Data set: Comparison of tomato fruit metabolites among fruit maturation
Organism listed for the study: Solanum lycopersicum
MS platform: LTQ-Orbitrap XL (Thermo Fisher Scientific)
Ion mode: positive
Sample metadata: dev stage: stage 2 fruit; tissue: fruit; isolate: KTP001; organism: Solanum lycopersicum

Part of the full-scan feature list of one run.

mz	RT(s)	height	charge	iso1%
235.176	3398	5.8e4	-	-
235.186	3398	5.4e4	-	-
199.268	3398	5.3e4	-	-
578.336	3398	3.3e4	-	-
466.382	3398	3.2e4	-	-
421.352	3399	2.3e5	1	28
151.097	3399	1.9e5	-	-
245.226	3399	7.1e4	-	-
132.004	3399	5.9e4	-	-
578.222	3399	3.5e4	-	-
578.142	3401	3.9e4	-	-
535.271	3401	3.1e4	-	-
239.149	3403	9.1e4	-	-
422.384	3403	5.4e4	-	-
466.410	3403	3.4e4	-	-
327.075	3405	6.0e4	-	-
578.165	3405	4.1e4	-	-
213.112	3405	3.4e4	-	-
195.123	3407	1.2e5	-	-
199.271	3407	7.5e4	-	-
578.309	3407	3.3e4	-	-
378.358	3411	5.6e4	1	22
578.285	3411	3.3e4	-	-
327.067	3413	4.4e4	-	-
333.300	3415	2.0e5	1	20
350.326	3415	1.5e5	1	23
199.272	3419	6.2e4	-	-
199.180	3419	5.6e4	-	-
578.357	3419	3.7e4	-	-
107.070	3420	7.5e4	-	-
289.274	3422	4.9e4	-	-
578.117	3426	3.7e4	-	-
327.075	3428	4.8e4	-	-
327.098	3436	5.4e4	-	-
256.082	3436	3.2e4	-	-
199.274	3439	6.6e4	-	-
578.047	3439	4.1e4	-	-
327.088	3443	3.9e4	-	-
578.124	3447	3.4e4	-	-
578.140	3449	3.9e4	-	-
578.103	3449	3.5e4	-	-
578.072	3449	3.2e4	-	-
327.108	3453	5.5e4	-	-
577.882	3453	3.3e4	-	-
280.263	3457	7.5e4	1	28
577.936	3457	4.6e4	-	-
122.964	3457	4.4e4	-	-
577.917	3457	3.8e4	-	-
577.898	3457	3.7e4	-	-
268.263	3462	1.3e5	1	18
199.275	3464	6.0e4	-	-
327.084	3466	3.6e4	-	-
257.138	3466	3.1e4	-	-
535.271	3474	3.9e4	-	-
111.020	3476	3.8e4	-	-
235.188	3476	3.7e4	-	-
199.276	3478	6.0e4	-	-
578.089	3485	4.6e4	-	-
578.173	3485	4.0e4	-	-
199.278	3487	5.8e4	-	-
327.102	3489	4.3e4	-	-
577.831	3491	4.0e4	-	-
327.093	3491	3.7e4	-	-
171.102	3493	3.7e4	-	-
577.992	3493	3.4e4	-	-
577.939	3495	3.2e4	-	-
577.981	3497	3.2e4	-	-
235.175	3499	5.4e4	-	-
199.279	3501	6.1e4	-	-
327.081	3502	5.5e4	-	-
577.788	3510	3.3e4	-	-
378.044	3512	3.3e4	-	-
480.157	3518	3.1e4	-	-
463.131	3520	1.9e5	1	23
761.582	3520	9.1e4	-	-
445.120	3520	7.2e4	1	44
371.101	3520	4.3e4	-	-
223.064	3520	3.5e4	-	-
235.191	3520	3.2e4	-	-
199.281	3522	6.1e4	-	-
327.112	3522	5.9e4	-	-
577.712	3522	3.3e4	-	-
760.578	3525	2.5e5	-	-
311.294	3527	3.8e4	-	-
577.737	3527	3.8e4	-	-
235.170	3527	3.6e4	-	-
235.184	3529	7.6e4	1	20
235.175	3529	7.3e4	-	-
327.121	3529	5.3e4	-	-
199.282	3531	5.6e4	-	-
577.724	3533	3.3e4	-	-
674.532	3539	4.8e4	-	-
248.113	3539	3.9e4	-	-
804.604	3541	7.8e4	1	58
327.112	3541	3.9e4	-	-
540.612	3541	3.7e4	-	-
818.914	3541	3.2e4	-	-
655.499	3543	3.9e4	-	-
577.703	3544	3.3e4	-	-
629.503	3550	2.1e5	-	-
179.107	3552	3.4e4	-	-
327.103	3554	3.9e4	-	-
577.656	3558	3.7e4	-	-
717.555	3559	1.5e5	1	26
586.480	3559	4.3e4	-	-
235.176	3561	7.2e4	-	-
534.937	3561	4.3e4	-	-
199.283	3565	8.3e4	-	-
577.833	3568	4.4e4	-	-
699.525	3568	3.6e4	1	36
327.090	3570	5.4e4	-	-
283.175	3572	5.7e4	-	-
577.788	3572	4.1e4	-	-
327.095	3574	8.6e4	-	-
235.175	3574	5.8e4	-	-
611.473	3574	4.2e4	-	-
577.901	3574	4.1e4	-	-
577.805	3574	4.1e4	-	-
190.061	3574	4.0e4	-	-
190.059	3574	3.9e4	-	-
307.990	3574	3.7e4	-	-
577.879	3574	3.6e4	-	-
190.048	3574	3.4e4	-	-
199.285	3577	5.7e4	-	-
577.934	3579	3.2e4	-	-
327.110	3583	4.7e4	-	-
630.506	3584	4.1e4	-	-
540.612	3590	4.3e4	-	-
327.201	3590	3.9e4	-	-
567.447	3592	5.0e4	-	-
577.940	3592	3.4e4	-	-
577.963	3592	3.4e4	-	-
235.176	3593	8.2e4	-	-
235.186	3593	7.9e4	-	-
327.118	3593	3.6e4	-	-
195.123	3595	1.1e5	1	13
199.288	3595	7.1e4	-	-
327.100	3595	5.4e4	-	-
577.909	3595	4.4e4	-	-
436.400	3595	4.1e4	-	-
577.889	3595	3.2e4	-	-
523.420	3599	6.1e4	1	35
545.944	3599	3.2e4	-	-
199.286	3604	7.2e4	-	-
435.368	3611	1.6e5	1	27
479.394	3611	7.6e4	-	-
392.373	3611	4.8e4	-	-
235.176	3613	7.0e4	-	-
199.288	3613	6.6e4	-	-
453.398	3615	1.6e5	-	-
239.149	3615	8.5e4	-	-
327.110	3615	5.1e4	-	-
577.743	3615	3.8e4	-	-
199.285	3619	6.6e4	-	-
327.117	3619	5.1e4	-	-
282.222	3619	3.8e4	-	-
327.121	3621	4.6e4	-	-
327.125	3623	3.9e4	-	-
195.088	3624	1.2e5	-	-
392.345	3626	9.2e4	-	-
378.044	3626	4.0e4	-	-
199.289	3628	7.3e4	-	-
327.105	3628	6.0e4	-	-
577.989	3628	3.6e4	-	-
107.070	3630	6.8e4	-	-
578.093	3630	3.9e4	-	-
327.112	3632	4.7e4	-	-
347.316	3634	1.8e5	1	23
364.342	3634	1.5e5	1	18
151.097	3636	1.6e5	-	-
327.131	3636	3.5e4	-	-
578.002	3638	3.2e4	-	-
327.123	3642	5.3e4	-	-
577.864	3642	3.3e4	-	-
303.289	3644	3.7e4	-	-
199.291	3646	5.9e4	-	-
327.104	3648	6.0e4	-	-
578.017	3651	3.4e4	-	-
577.806	3655	4.1e4	-	-
577.666	3655	3.7e4	-	-
577.653	3655	3.2e4	-	-
327.094	3657	5.4e4	-	-
577.714	3657	3.3e4	-	-
577.824	3659	3.4e4	-	-
190.055	3662	3.7e4	-	-
190.052	3662	3.6e4	-	-
577.688	3662	3.4e4	-	-
282.284	3664	4.5e4	-	-
577.896	3664	3.4e4	-	-
190.062	3664	3.4e4	-	-
190.065	3664	3.2e4	-	-
577.850	3665	4.2e4	-	-
190.050	3665	3.3e4	-	-
190.072	3665	3.2e4	-	-
577.949	3667	4.4e4	-	-
577.908	3668	3.2e4	-	-
247.242	3670	1.4e5	1	21
352.321	3670	3.7e4	-	-
265.253	3672	2.2e5	1	22
282.287	3672	5.2e4	-	-
282.271	3672	4.6e4	-	-
190.058	3672	3.3e4	-	-
190.070	3672	3.2e4	-	-
199.293	3673	6.6e4	-	-
235.174	3677	4.6e4	-	-
235.188	3677	3.9e4	-	-
194.081	3678	1.1e5	-	-
195.088	3678	1.1e5	-	-
578.050	3678	3.8e4	-	-
282.273	3680	3.2e4	-	-
327.106	3682	6.9e4	-	-
235.175	3682	6.0e4	-	-
577.924	3682	4.5e4	-	-
577.906	3682	3.4e4	-	-
190.067	3682	3.4e4	-	-
190.048	3682	3.3e4	-	-
327.116	3687	5.3e4	-	-
199.295	3689	6.2e4	-	-
577.790	3689	4.3e4	-	-
577.735	3689	3.6e4	-	-
577.840	3689	3.2e4	-	-
577.818	3689	3.2e4	-	-
577.866	3692	3.7e4	-	-
327.094	3694	5.1e4	-	-
577.723	3696	3.2e4	-	-
235.176	3698	8.1e4	-	-
577.886	3698	3.7e4	-	-
327.111	3700	4.8e4	-	-
110.020	3700	4.4e4	-	-
327.103	3706	4.2e4	-	-
327.098	3712	5.7e4	-	-
372.347	3712	5.4e4	-	-
195.088	3715	1.1e5	-	-
577.984	3717	3.3e4	-	-
577.854	3719	4.5e4	-	-
577.881	3719	3.1e4	-	-
199.299	3723	7.1e4	-	-
270.279	3725	5.0e4	-	-
327.117	3727	3.8e4	-	-
237.087	3729	1.0e5	1	10
235.184	3729	9.5e4	-	-
199.297	3729	6.5e4	-	-
577.838	3729	3.5e4	-	-
327.104	3731	4.8e4	-	-
577.935	3740	3.2e4	-	-
199.299	3742	5.0e4	-	-
102.093	3742	3.3e4	-	-
235.176	3746	8.5e4	-	-
578.061	3746	3.3e4	-	-
818.413	3746	3.2e4	-	-
327.128	3748	4.1e4	-	-
578.104	3754	3.5e4	-	-
327.139	3758	4.3e4	-	-
577.903	3758	3.3e4	-	-
235.175	3762	7.2e4	-	-
578.136	3762	3.9e4	-	-
199.300	3765	6.1e4	-	-
578.180	3769	3.9e4	-	-
327.111	3773	5.3e4	-	-
354.337	3779	1.1e5	1	23
578.105	3779	4.1e4	-	-
327.105	3781	4.6e4	-	-
578.197	3783	3.7e4	-	-
235.177	3788	7.7e4	-	-
327.097	3790	5.7e4	-	-
235.184	3794	8.0e4	-	-
235.175	3794	6.1e4	-	-
327.104	3796	5.6e4	-	-
577.767	3796	3.7e4	-	-
327.110	3804	5.7e4	-	-
204.087	3804	4.9e4	-	-
199.300	3812	7.0e4	-	-
327.117	3815	5.2e4	-	-
577.862	3815	3.6e4	-	-
235.186	3817	6.3e4	1	24
577.838	3821	3.2e4	-	-
327.113	3823	5.3e4	-	-
235.184	3827	9.6e4	-	-
235.176	3831	6.0e4	-	-
219.076	3833	3.2e4	-	-
199.297	3835	6.1e4	-	-
327.106	3835	5.9e4	-	-
235.189	3848	3.1e4	-	-
199.299	3850	7.1e4	-	-
577.851	3850	3.5e4	-	-
577.767	3850	3.2e4	-	-
577.837	3850	3.1e4	-	-
327.111	3852	5.6e4	-	-
127.039	3854	1.1e5	-	-
235.174	3854	5.6e4	-	-
540.947	3854	3.6e4	-	-
811.919	3856	3.5e4	-	-
577.636	3862	3.4e4	-	-
577.887	3864	3.2e4	-	-
327.118	3865	3.6e4	-	-
578.006	3873	3.3e4	-	-
578.068	3877	4.6e4	-	-
235.184	3879	7.3e4	1	18
235.175	3879	6.5e4	-	-
327.106	3879	4.5e4	-	-
577.785	3879	3.8e4	-	-
577.803	3879	3.5e4	3	75
811.418	3881	7.5e4	-	-
235.177	3883	7.1e4	-	-
540.612	3883	4.0e4	-	-
577.964	3885	3.2e4	-	-
327.101	3889	4.7e4	-	-
199.303	3891	5.9e4	-	-
577.952	3894	3.2e4	-	-
235.176	3896	9.5e4	-	-
327.084	3896	4.8e4	-	-
153.091	3896	3.2e4	-	-
235.184	3898	1.0e5	-	-
540.947	3898	3.2e4	-	-
199.299	3900	6.4e4	-	-
327.094	3900	5.5e4	-	-
577.977	3902	3.7e4	-	-
578.047	3902	3.4e4	-	-
235.176	3906	8.1e4	-	-
327.110	3908	4.6e4	-	-
199.295	3910	4.4e4	-	-
199.297	3917	5.8e4	-	-
327.113	3917	3.8e4	-	-
371.101	3919	7.3e4	-	-
199.299	3925	6.0e4	-	-
554.176	3925	5.7e4	1	36
578.159	3931	4.7e4	-	-
235.176	3933	1.0e5	-	-
199.300	3933	6.4e4	-	-
327.109	3933	5.0e4	-	-
235.184	3935	7.4e4	-	-
235.175	3937	5.5e4	-	-
578.131	3937	3.6e4	-	-
199.303	3939	6.5e4	-	-
327.104	3942	4.5e4	-	-
540.612	3944	4.0e4	-	-
235.175	3946	6.2e4	-	-
376.047	3946	3.6e4	-	-
199.298	3954	6.1e4	-	-
578.008	3958	3.4e4	-	-
327.119	3960	5.0e4	-	-
235.188	3960	3.7e4	-	-
577.925	3960	3.5e4	-	-
577.675	3969	3.8e4	-	-
195.088	3977	9.4e4	-	-
235.176	3979	7.3e4	-	-
577.726	3983	3.9e4	3	66
199.304	3989	4.2e4	-	-
577.900	3993	3.6e4	-	-
577.877	3993	3.3e4	-	-
199.299	3998	6.4e4	-	-
327.137	4000	5.2e4	-	-
230.102	4002	2.0e5	-	-
327.132	4002	4.5e4	-	-
199.300	4004	6.6e4	-	-
327.142	4004	4.6e4	-	-
578.219	4004	3.3e4	-	-
284.295	4006	1.9e5	1	22
578.127	4006	3.8e4	-	-
578.091	4006	3.2e4	-	-
199.302	4008	5.3e4	-	-
577.858	4008	3.3e4	2	45
327.122	4016	6.1e4	-	-
244.191	4016	4.2e4	-	-
578.309	4016	3.4e4	-	-
327.128	4020	4.7e4	-	-
228.196	4022	3.6e4	-	-
625.276	4033	7.5e4	-	-
235.185	4033	7.0e4	-	-
195.088	4041	8.8e4	-	-
199.303	4041	5.6e4	-	-
327.154	4041	3.4e4	-	-
577.789	4043	3.8e4	-	-
327.147	4045	5.5e4	-	-
384.347	4049	5.3e4	1	22
338.342	4049	5.0e4	1	32
577.626	4051	4.8e4	-	-
577.811	4051	3.8e4	-	-
577.994	4055	3.2e4	-	-
235.175	4060	6.2e4	-	-
327.141	4064	5.2e4	-	-
378.044	4066	3.3e4	-	-
310.310	4068	5.8e4	-	-
577.849	4072	3.7e4	-	-
199.297	4074	5.4e4	-	-
327.129	4074	5.4e4	-	-
577.861	4078	4.5e4	-	-
327.135	4078	3.9e4	-	-
235.175	4080	6.0e4	-	-
578.073	4082	3.2e4	-	-
540.612	4086	5.6e4	-	-
534.937	4086	4.5e4	-	-
327.123	4088	4.6e4	-	-
578.001	4089	3.3e4	-	-
195.088	4091	8.3e4	-	-
577.872	4099	3.5e4	-	-
235.176	4103	6.3e4	-	-
199.295	4111	3.9e4	-	-
577.734	4113	3.4e4	-	-
540.612	4117	4.3e4	-	-
